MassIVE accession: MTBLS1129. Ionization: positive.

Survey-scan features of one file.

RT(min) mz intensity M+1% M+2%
0.03 130.012 4.0e3 - -
0.04 279.092 8.8e3 - -
0.08 237.071 5.0e3 - -
0.09 220.166 5.3e3 - -
0.09 220.163 4.8e3 - -
0.09 216.083 3.8e3 18 -
0.10 241.976 4.3e3 - -
0.11 279.089 7.6e3 - -
0.12 239.962 4.5e3 - -
0.13 220.020 6.9e3 - -
0.14 289.922 5.1e3 - -
0.15 215.092 8.3e3 - -
0.15 357.076 4.1e3 - -
0.15 279.910 3.9e3 - -
0.15 271.916 3.8e3 - -
0.16 241.979 4.3e3 - -
0.16 274.961 4.0e3 - -
0.16 146.973 3.8e3 - -
0.17 208.939 5.2e3 - -
0.17 255.006 4.2e3 - -
0.18 279.092 8.0e3 21 -
0.18 137.968 4.0e3 - -
0.19 239.966 4.7e3 - -
0.19 239.962 4.4e3 - -
0.19 307.904 4.2e3 - -
0.20 272.933 6.3e3 - -
0.21 218.971 5.1e3 - -
0.21 279.907 4.3e3 - -
0.22 167.545 4.1e3 - -
0.24 273.951 1.5e4 - -
0.24 220.166 4.8e3 - -
0.24 271.916 4.1e3 - -
0.26 289.927 5.9e3 - -
0.26 126.989 4.7e3 - -
0.27 295.117 1.9e4 - -
0.27 297.115 1.1e4 - -
0.27 259.140 7.5e3 - -
0.27 204.223 1.7e4 - -
0.27 290.945 9.5e3 - -
0.27 279.089 6.9e3 - -
